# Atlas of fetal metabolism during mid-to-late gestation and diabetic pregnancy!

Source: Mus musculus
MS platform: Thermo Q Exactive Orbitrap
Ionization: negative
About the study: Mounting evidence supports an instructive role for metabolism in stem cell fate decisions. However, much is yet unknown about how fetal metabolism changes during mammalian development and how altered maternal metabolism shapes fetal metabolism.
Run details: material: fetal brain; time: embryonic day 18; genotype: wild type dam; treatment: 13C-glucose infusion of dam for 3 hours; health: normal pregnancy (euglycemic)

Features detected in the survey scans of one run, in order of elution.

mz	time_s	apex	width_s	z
166.0162	355	1.9e4	25	-
232.9229	355	1.9e4	66	-
201.0862	355	1.9e4	41	-
616.1887	355	1.8e4	15	-
594.2069	358	1.7e5	15	1
361.1385	358	1.7e5	15	-
399.0942	358	1.6e5	15	-
270.0639	358	1.4e5	22	1
252.1074	358	1.4e5	22	-
405.1020	358	1.3e5	22	1
586.1753	358	1.2e5	15	-
182.9951	358	8.7e4	28	-
392.0577	358	6.4e4	22	-
117.0643	358	6.3e4	25	-
180.0583	358	6.2e4	16	-
371.1073	358	5.1e4	25	-
312.1183	358	5.1e4	19	-
216.0858	358	4.9e4	25	-
218.0207	358	4.6e4	25	-
180.0717	358	4.1e4	15	-
602.2387	358	4.1e4	19	-
217.1175	358	3.9e4	22	-
229.0466	358	3.7e4	18	-
401.1542	358	3.2e4	19	-
797.2613	358	3.2e4	15	-
277.0848	358	3.1e4	15	-
178.0528	358	2.8e4	15	-
421.0759	358	2.7e4	18	-
377.1543	358	2.6e4	34	-
182.9733	358	2.5e4	289	-
220.0810	358	2.5e4	69	-
336.8967	358	2.5e4	22	-
215.0545	358	2.4e4	155	-
182.9794	358	2.3e4	57	-
414.0691	358	2.1e4	16	-
118.0676	358	2.1e4	19	-
427.0834	358	1.8e4	15	-
136.9895	358	1.3e4	22	-
239.0021	361	1.3e5	18	-
252.0644	361	1.3e5	25	1
211.0377	361	1.2e5	25	-
334.9895	361	1.2e5	18	-
316.9790	361	1.0e5	18	-
135.0104	361	8.6e4	19	-
182.9708	361	7.3e4	311	-
135.0223	361	7.1e4	12	-
308.9934	361	6.6e4	19	-
182.9344	361	5.9e4	127	-
167.0113	361	5.8e4	19	-
351.0720	361	5.5e4	18	-
163.0383	361	5.5e4	22	-
114.0404	361	5.2e4	25	-
135.0324	361	5.2e4	31	-
333.0104	361	4.4e4	18	-
332.1332	361	4.0e4	22	-
142.0491	361	3.8e4	53	-
369.0963	361	3.8e4	19	-
238.0056	361	3.6e4	16	-
370.0672	361	3.6e4	12	-
255.0335	361	2.9e4	19	-
152.5328	361	2.9e4	22	-
300.0248	361	2.9e4	15	-
603.1443	361	2.8e4	12	-
181.0617	361	2.8e4	25	-
135.0349	361	2.8e4	28	-
135.0368	361	2.8e4	25	-
394.0733	361	2.7e4	15	-
333.9933	361	2.6e4	16	-
232.0922	361	2.5e4	28	-
223.0708	361	2.3e4	15	-
94.9910	361	2.3e4	66	-
135.0203	361	2.2e4	28	-
236.0225	361	2.1e4	18	-
137.9848	361	2.1e4	22	-
119.0483	361	2.0e4	12	-
380.0262	361	2.0e4	12	-
299.0965	361	2.0e4	12	-
162.0389	361	1.9e4	37	-
124.0056	361	1.7e4	12	-
308.0557	361	1.7e4	51	-
313.0024	361	1.7e4	32	-
132.0284	364	1.4e5	25	-
273.0271	364	9.0e4	19	-
294.0862	364	6.5e4	19	-
282.0828	364	6.4e4	22	-
159.0757	364	5.3e4	22	-
279.0513	364	4.3e4	28	-
290.0865	364	4.2e4	19	-
311.1137	364	3.1e4	13	-
180.1280	364	2.9e4	16	-
324.0554	364	2.6e4	16	-
356.1180	364	2.5e4	28	-
287.0964	364	1.8e4	12	-
86.0230	364	1.7e4	120	-
164.0369	367	1.9e5	19	-
135.0229	367	7.6e4	28	-
522.2422	367	7.3e4	16	-
326.0709	367	6.9e4	31	-
544.2247	367	6.6e4	12	-
356.0636	367	4.6e4	18	-
